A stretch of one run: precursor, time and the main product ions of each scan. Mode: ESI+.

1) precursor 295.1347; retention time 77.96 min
123.0862 6
136.9831 4
149.0989 4
157.1018 4
159.0694 5
177.1107 6
179.0448 14
193.1964 4
207.0714 8
221.0033 7
233.1795 3
235.0599 24
236.0427 3
237.0737 23
249.1722 5
251.1429 5
252.1857 5
253.0773 10
267.1019 4
276.1561 5
277.1565 100
278.1754 10

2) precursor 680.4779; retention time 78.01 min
562.1110 8
568.5465 15
575.2653 8
577.6337 6
590.5001 7
595.1663 32
596.2318 9
598.9146 12
606.5090 12
618.5471 9
619.5563 10
620.4291 30
621.3199 25
622.4585 35
623.2238 30
624.4686 52
636.7313 6
639.3238 6
644.5858 11
645.5529 13
662.5988 100
663.5203 57

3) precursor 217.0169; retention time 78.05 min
59.0910 20
114.0417 6
115.1118 5
129.0534 3
147.1346 3
155.0060 36
156.9663 100
157.9063 7
161.1346 4
173.1265 31
175.0694 12
176.0192 5
189.1236 4
199.0593 28
200.1428 5

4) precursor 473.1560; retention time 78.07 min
95.0860 4
103.0756 5
104.9916 9
116.9681 8
195.0357 82
201.9666 4
209.0766 4
235.2493 3
237.0826 47
270.8449 3
296.9417 5
325.1638 3
346.8898 3
361.1563 34
399.1952 5
417.2180 100
467.9371 3

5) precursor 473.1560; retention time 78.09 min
195.0886 8
236.1197 3
237.0637 100
287.0457 3
315.1962 4
343.3698 3
385.2910 4
387.9957 7
389.0979 4
391.0992 6
399.1857 3
413.2351 12
414.2887 4
415.2811 9
417.2647 68
429.1009 4
437.1367 5
454.4098 6
455.4192 31
456.2929 7

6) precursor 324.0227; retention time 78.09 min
222.9762 25
264.0029 43
264.9867 100

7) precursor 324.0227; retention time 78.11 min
179.0027 17
180.1245 14
206.0685 6
210.1500 6
235.1501 6
236.2062 11
238.9388 12
261.2886 6
262.3099 7
264.1652 65
265.0146 45
266.0728 20
267.2369 8
277.2768 8
279.2347 9
281.1909 12
282.2229 7
287.2918 6
288.3480 6
305.3340 68
306.2291 100
307.3463 26

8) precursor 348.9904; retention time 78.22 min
137.0808 7
179.0580 8
187.1465 7
195.2080 8
231.2224 7
233.1778 7
237.2719 8
261.2260 18
264.2232 9
266.9526 24
285.3237 7
289.1591 35
290.1915 8
291.1855 21
292.7066 7
303.2248 9
305.2727 7
306.9688 24
313.2609 10
331.3145 100
332.2166 17
340.4028 10

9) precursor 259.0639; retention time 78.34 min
137.1761 5
156.9716 40
163.1875 10
171.1266 7
173.0414 5
175.9961 8
177.1231 12
181.1262 6
196.1668 5
198.1465 16
199.1332 42
200.1039 11
201.1360 11
203.2110 10
215.1208 19
217.0577 100
217.7464 5
223.2555 8
231.2441 7
240.1979 27
241.1360 92
242.0998 22

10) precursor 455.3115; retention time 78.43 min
251.1222 14
267.1425 11
315.1748 16
325.0986 11
329.2864 14
359.0128 18
367.3159 25
369.8962 26
371.1024 27
372.9801 30
381.2497 19
393.4615 13
395.2027 56
396.2111 15
397.1882 38
411.2115 21
413.2122 14
419.2876 14
436.3558 11
437.3011 100
438.3596 33
446.4524 11

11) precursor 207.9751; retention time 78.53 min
95.0887 5
111.0588 12
123.0080 9
124.1424 19
125.1492 25
133.1124 4
137.1295 25
139.1628 6
147.0896 6
148.1362 22
149.1955 10
152.0393 12
162.1489 27
165.0844 43
166.0925 96
167.0631 32
171.1658 10
179.0847 8
180.1940 27
189.0984 25
190.2165 100
193.1085 18

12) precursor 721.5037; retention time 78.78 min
184.0591 34
529.5060 11
597.5673 22
615.1043 13
633.1240 14
635.6772 14
636.3873 20
639.3259 21
640.0755 15
647.5197 16
658.0339 14
660.3753 12
661.4691 91
662.4626 11
663.2109 20
664.0362 18
676.8176 14
678.7654 12
684.9645 14
702.6960 25
703.6766 100
704.5875 54

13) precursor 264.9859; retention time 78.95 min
95.0851 3
97.1008 3
221.9924 8
222.9763 100
223.9779 15
247.2416 7
264.9865 44

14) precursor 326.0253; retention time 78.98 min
222.9932 3
223.9780 7
224.9786 35
266.0055 42
266.9890 100

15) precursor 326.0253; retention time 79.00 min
123.0419 3
181.0642 6
193.2188 4
211.1134 3
233.2064 4
247.2010 5
253.1814 4
263.3168 4
264.1948 3
265.0894 15
265.9851 100
267.0087 24
268.1312 7
281.2588 5
284.2068 5
290.2205 5
291.2137 5
296.9832 3
307.2635 27
308.2660 37
309.1149 9

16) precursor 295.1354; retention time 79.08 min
123.0591 6
137.0497 3
141.0979 3
155.1497 4
159.1414 4
179.0260 17
181.1589 5
193.1813 4
197.2185 4
207.1678 4
234.1529 5
235.1021 25
237.1773 29
239.2229 5
249.3128 6
251.1333 4
253.1609 16
259.2546 8
263.2679 4
267.2410 9
277.2122 100
278.2107 24

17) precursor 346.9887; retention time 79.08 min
104.9920 100
123.0810 31
184.9841 28
259.7435 16
265.0192 17
265.2004 18
274.2786 16
286.9794 43
289.1283 15
320.1286 14

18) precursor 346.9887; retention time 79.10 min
161.0332 10
179.0980 9
187.0026 17
190.9527 6
219.1123 8
221.1511 6
247.1273 6
264.9936 17
277.2349 7
285.2574 7
287.1135 29
288.1645 9
289.1506 25
291.1161 7
301.3057 7
303.1485 13
305.2344 13
306.2407 7
311.3004 14
318.3292 8
328.3303 16
329.2574 100

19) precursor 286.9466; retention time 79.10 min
104.9920 100
177.0673 14
204.8607 3

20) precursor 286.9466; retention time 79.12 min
104.9541 100
137.0150 3
155.0461 3
177.0894 7
201.1698 4
204.1208 3
205.0217 20
212.1184 4
213.2626 6
225.2533 3
226.2358 6
227.0457 22
228.0559 8
229.0520 25
241.2710 6
244.0612 8
245.0744 12
252.3148 5
255.1800 4
268.2734 17
269.1675 36
269.9464 7

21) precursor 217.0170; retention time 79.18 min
59.0429 12
111.0442 6
115.0694 8
121.1184 4
155.0524 28
157.0546 100
157.9733 7
173.0967 30
175.0769 10
176.0931 6
181.1411 4
189.0600 3
199.1686 37

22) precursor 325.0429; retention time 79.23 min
123.0141 5
137.1394 7
153.0451 4
181.0020 13
193.1757 10
209.0851 5
237.1478 9
243.0107 12
251.0851 10
263.2948 4
264.2382 11
265.0019 93
266.0077 20
267.1606 21
268.2518 6
279.2058 7
282.1617 5
283.1660 11
289.2679 17
306.2372 23
307.2427 100
308.1692 9

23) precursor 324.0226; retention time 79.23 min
179.0265 4
222.9761 17
238.9995 4
264.0027 43
264.9865 100

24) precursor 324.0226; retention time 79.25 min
151.0777 6
179.0620 16
179.9998 14
207.1656 5
221.1467 8
239.0458 5
250.1881 7
261.2223 5
264.2196 54
265.0337 42
265.9683 19
267.1410 7
268.3210 5
278.2294 6
279.3017 12
280.0590 5
281.2085 7
282.1499 12
289.2323 11
305.2621 67
306.1813 100
307.1722 23

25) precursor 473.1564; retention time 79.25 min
103.0749 11
104.9921 12
113.8889 4
116.9677 20
147.0887 3
168.9912 4
181.0823 4
194.1783 3
195.0357 100
195.0993 3
237.0833 21
241.0919 3
296.9411 9
305.0933 14
315.3163 4
319.1156 4
320.9666 4
361.1565 63
384.2110 5
411.3203 4
417.2179 64
468.3821 4

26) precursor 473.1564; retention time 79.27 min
195.0628 7
237.0508 100
341.2922 3
385.2724 4
388.1825 5
391.1913 4
399.4117 4
413.1270 15
415.1782 12
416.3085 3
417.2523 59
429.4774 3
431.1682 3
437.3740 4
454.4246 11
455.4847 24
456.3885 4

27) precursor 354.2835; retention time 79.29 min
102.9725 100
175.1033 51
266.9982 4
294.2232 9
295.0793 6
296.2240 3
336.1915 21
337.2183 33

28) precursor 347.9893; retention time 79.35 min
109.1176 6
179.0845 7
187.0316 6
193.2196 7
231.1552 6
247.0794 8
261.0991 7
267.0659 18
273.1905 7
275.2719 9
289.1385 23
291.1578 20
303.2623 6
305.3658 7
306.2792 5
307.2064 11
313.3633 8
314.3279 6
327.6537 6
330.3615 17
331.2925 100
332.2224 16

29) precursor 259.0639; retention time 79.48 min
97.1104 12
123.1113 15
129.0043 9
133.1451 16
147.0561 9
156.9761 48
161.1577 9
164.1742 8
175.1556 8
185.0609 18
198.1339 13
199.1039 45
200.1716 12
201.1079 11
203.1807 8
215.1263 30
216.9607 100
217.8889 19
231.2626 9
240.2749 15
241.1765 100
242.1684 43

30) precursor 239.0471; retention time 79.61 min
116.9678 51
117.9711 23
134.9789 3
138.0004 38
162.0002 20
179.0268 46
180.9948 26
182.1538 9
195.0359 44
196.0394 100
197.0406 35
222.1847 3

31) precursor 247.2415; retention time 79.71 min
81.0934 23
95.0822 16
109.0757 29
121.0738 20
123.1527 19
124.1159 14
135.0947 76
137.1426 11
149.1693 89
151.1035 17
163.0971 68
177.1144 35
179.1485 12
184.0777 9
186.9815 100
188.0836 10
189.1208 15
191.1881 26
205.1399 92
219.1790 16
229.1436 42
230.1356 14

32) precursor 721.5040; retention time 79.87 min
99.1082 4
174.0827 4
184.0730 100
185.0758 6
188.9306 4
196.9550 4
223.8470 4
400.9952 10
437.7783 4
672.1412 3

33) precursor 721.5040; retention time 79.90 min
183.9626 26
437.2096 9
443.2964 9
479.3124 10
547.5531 15
580.7340 14
606.5370 10
633.3722 15
636.2510 36
637.2085 26
639.4555 16
645.8290 13
661.2889 74
662.2711 26
663.4440 28
677.4860 17
678.9055 16
685.5588 28
686.8062 10
702.9907 44
703.6677 100
704.4675 30

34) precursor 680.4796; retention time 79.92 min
537.3238 7
584.5012 7
591.8073 8
593.1437 10
595.2224 22
596.1495 11
598.2628 12
599.2220 11
602.4379 5
603.5060 8
606.4899 6
608.6085 5
620.3102 21
621.2742 10
622.2775 25
623.2361 26
624.4911 31
645.5143 12
661.9361 9
662.5646 100
663.4843 34
672.0817 6

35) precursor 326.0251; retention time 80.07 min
98.9837 12
174.9923 3
223.9944 29
224.9785 50
233.0354 5
249.9738 13
266.0054 15
266.9862 100
267.0106 21
267.9928 7

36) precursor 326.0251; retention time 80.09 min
123.1159 4
133.0584 5
137.0594 4
174.9597 4
177.1180 3
183.0508 5
197.1566 7
239.1932 5
245.1083 6
250.9555 29
253.1934 7
266.1784 5
267.0518 100
268.1261 4
269.1113 8
283.1344 3
291.2700 4
308.3152 7
309.2372 26
310.2540 8

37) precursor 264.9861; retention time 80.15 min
97.1008 3
221.9923 8
222.9763 100
223.9779 14
247.2418 9
264.9865 77

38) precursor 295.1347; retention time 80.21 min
123.0905 5
165.1601 4
169.0900 3
179.0662 17
181.0665 6
183.2041 3
193.1528 5
195.1996 6
207.1441 8
221.1743 6
235.1801 25
236.1001 5
237.1485 31
239.1883 4
249.1911 9
251.0599 7
253.2096 11
259.2224 12
267.2286 5
276.2866 12
277.1843 100
278.1351 14

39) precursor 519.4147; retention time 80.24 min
253.0721 5
255.0856 5
281.1976 7
361.2187 4
393.2521 8
401.3036 5
413.3264 5
431.4147 10
434.3588 10
435.1151 12
437.1592 14
445.3523 14
457.3947 7
459.2536 68
460.2201 11
461.2163 43
462.2741 8
475.4582 9
477.2604 7
483.5760 9
501.4250 100
502.5640 27

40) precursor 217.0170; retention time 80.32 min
59.0845 14
114.0896 4
115.0275 5
129.1194 8
155.0784 37
157.0645 100
158.0041 7
171.1219 3
173.1549 45
175.1353 9
176.0177 6
189.1920 4
198.1930 4
199.0907 41
200.2320 5

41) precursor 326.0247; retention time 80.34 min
123.0595 3
181.0655 5
194.1218 4
238.1434 7
251.2390 4
252.2119 3
263.3283 4
264.2696 4
265.2112 13
266.0222 100
267.1621 37
268.1710 8
290.3195 5
307.3269 23
308.2711 40
309.2537 12

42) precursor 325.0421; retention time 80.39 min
137.0922 4
179.0598 5
181.0627 11
193.0922 5
209.1528 4
237.1953 8
243.0491 7
251.1831 13
262.2492 4
263.3240 8
264.1399 7
265.0587 100
266.1276 25
267.1684 28
269.1731 5
279.2577 9
282.2106 7
283.2063 9
289.3193 11
306.2547 20
307.2363 99
308.1822 12

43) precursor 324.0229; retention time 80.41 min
222.9762 24
239.0003 4
264.0028 42
264.9866 100

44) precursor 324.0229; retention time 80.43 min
123.1094 12
179.0227 17
179.9879 17
209.0822 11
236.2923 9
239.0988 14
261.2165 8
263.1161 19
264.1029 81
265.0208 60
266.1525 20
267.1197 7
277.2408 8
278.2114 11
279.1623 9
280.2906 7
282.2813 9
288.2078 11
296.3191 8
305.3250 73
306.3029 100
307.2562 32

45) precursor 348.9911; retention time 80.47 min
95.0848 46
104.9920 83
109.1005 40
115.0399 26
121.1015 32
125.0965 25
184.9852 100
256.0648 27
271.8115 32
288.9807 79
291.0939 28
331.0306 39
331.2186 33
333.6589 28

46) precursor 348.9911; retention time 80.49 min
178.9727 7
187.0345 7
205.0527 5
221.1761 6
237.1689 5
243.0017 6
249.0832 6
251.2136 5
261.0756 8
267.1960 11
289.0759 26
291.2116 10
293.2554 6
303.2802 12
305.2981 11
307.1527 12
307.9800 7
313.1659 11
330.2922 9
331.2414 100
332.3300 14
340.4129 7

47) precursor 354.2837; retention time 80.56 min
102.9699 100
175.0323 59
222.1208 3
267.1194 3
294.2307 4
295.1173 4
336.2082 20
337.2747 27

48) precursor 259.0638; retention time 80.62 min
145.0247 7
156.8463 56
167.0613 6
171.0817 7
174.0857 7
175.1881 7
177.0363 15
185.1562 9
187.1071 10
189.0983 7
198.2478 7
199.1698 24
199.9102 9
201.1749 11
216.2037 14
217.0012 84
223.1832 11
229.0144 7
230.2719 9
240.2417 11
241.1234 100
242.1204 37

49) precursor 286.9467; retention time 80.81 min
104.9919 100
177.0670 17

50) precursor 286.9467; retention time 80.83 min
104.9157 100
114.1005 4
159.0550 5
160.1051 4
169.0034 4
171.0900 4
177.0646 11
195.1373 6
205.0057 13
213.1601 6
222.9918 3
226.1177 8
227.0819 17
228.9195 25
230.0323 3
231.1783 6
244.1139 10
245.1258 16
259.3032 4
269.2704 34
270.1895 12

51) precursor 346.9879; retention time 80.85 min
187.0459 18
191.1204 8
203.1238 10
205.1943 8
219.1425 13
241.1933 8
262.1009 10
265.0045 16
283.3087 10
286.3573 19
287.0715 46
289.1047 23
301.2686 15
303.2691 9
304.1832 9
305.0806 19
306.0476 11
311.2268 12
319.3471 15
328.2879 20
329.2641 100
330.1538 12

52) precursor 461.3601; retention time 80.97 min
99.0791 32
141.0549 72
148.9569 12
155.0636 55
289.1611 76
301.3381 9
303.2809 66
307.2906 47
321.2177 33
373.3737 11
377.0932 9
379.1768 13
399.3723 9
401.3114 32
403.2719 39
405.3328 8
415.4857 8
417.2896 9
425.4464 13
443.3221 100
444.3954 26
452.6847 22

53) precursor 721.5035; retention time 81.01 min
118.0351 4
120.8573 6
184.0729 100
185.0769 8
189.8835 4
217.0768 5
265.1242 5
267.2350 5
327.0443 6
342.6696 5
400.9983 14
504.5841 6
521.4109 5
615.1943 6
646.9773 6

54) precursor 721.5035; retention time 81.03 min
184.0332 20
549.6796 11
591.5195 12
595.5087 13
597.5412 11
605.3284 10
623.6683 11
636.1381 24
637.1335 14
639.0844 18
661.3511 77
662.6259 27
663.5250 39
665.5504 14
677.5500 10
678.6426 9
679.4989 9
684.9313 13
685.7626 11
702.7932 30
703.7002 100
704.6611 41

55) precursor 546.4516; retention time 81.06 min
329.3517 4
385.3909 5
426.3123 4
447.4860 29
459.3575 5
461.1200 15
462.2472 7
464.2500 6
472.4740 6
484.5577 6
486.1606 20
487.3383 16
488.3549 15
489.2963 6
490.5207 6
502.1284 6
504.2017 5
510.3578 4
527.8251 6
528.5961 41
529.4338 100
530.5704 4

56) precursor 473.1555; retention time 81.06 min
98.0925 3
103.0379 4
103.0750 10
104.9920 12
114.0399 4
116.9677 6
118.9842 3
150.9424 4
195.0357 76
211.0874 4
214.8338 3
237.0829 42
244.9569 4
259.0629 4
296.9398 5
320.9679 7
325.1594 5
361.1562 30
385.2223 5
417.2184 100
463.5047 4

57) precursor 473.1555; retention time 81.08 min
194.9588 5
237.0284 100
287.0991 3
291.0768 4
325.1267 4
343.3361 3
367.2079 4
385.1993 7
388.2451 7
391.2113 5
399.3479 4
412.3075 4
413.2534 15
415.2403 14
416.1431 3
417.2693 77
437.4370 7
454.4775 10
455.3656 32
456.2889 7

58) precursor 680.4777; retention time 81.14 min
464.3098 15
517.3535 9
560.5057 9
561.5527 8
583.6063 8
595.3989 22
598.1252 17
599.2190 16
606.3915 9
608.8271 11
618.1599 8
620.5393 49
621.4474 20
622.4308 29
623.2438 40
624.4720 54
638.4210 9
645.6721 18
650.7863 8
661.6380 15
662.6143 100
663.5538 61

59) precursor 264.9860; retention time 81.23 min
95.0852 3
97.1008 3
221.9924 8
222.9764 100
223.9779 15
247.2417 6
264.9865 44

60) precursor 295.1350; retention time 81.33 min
136.9183 5
149.1656 4
165.1140 3
177.1226 4
179.0093 11
193.1311 4
207.1436 8
217.1492 3
221.0869 8
231.1917 4
235.1627 18
236.1601 4
237.0676 26
238.2338 4
249.2307 4
251.2009 4
253.1808 7
259.2491 9
267.2445 7
276.2122 8
277.1627 100
278.3073 17

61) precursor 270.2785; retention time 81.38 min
165.1310 6
170.0883 7
180.1065 5
182.1418 5
184.9684 16
186.9607 7
187.9286 28
189.0985 13
196.0716 5
210.1001 33
212.1093 15
213.1401 6
224.1375 6
225.1302 6
226.2014 9
228.0376 11
229.0678 8
234.1854 18
235.1305 13
242.2298 6
252.1615 100
253.1588 74

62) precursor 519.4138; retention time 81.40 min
93.0738 47
171.8672 57
179.0264 80
181.0858 57
192.2306 63
199.0361 50
286.3402 57
356.3854 63
448.5437 70
452.8016 100
459.3003 67
459.3737 72

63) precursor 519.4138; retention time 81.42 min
219.1258 6
311.3492 5
327.2876 5
387.4315 7
431.5149 5
434.0004 8
437.1103 14
443.3831 5
445.3862 16
457.3804 6
459.2652 39
460.4630 14
461.3154 32
462.2811 6
474.8892 7
476.5395 8
477.5461 6
483.5523 11
484.5158 9
501.3820 100
502.3979 19
510.5634 12

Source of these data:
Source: Homo sapiens
Mass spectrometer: LTQ Orbitrap Velos
This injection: treatment: MERS-CoV expressing RFP infection; method: lipidomics, positive mode; time: 7 hours; material: Calu-3 2B4 cells
Project: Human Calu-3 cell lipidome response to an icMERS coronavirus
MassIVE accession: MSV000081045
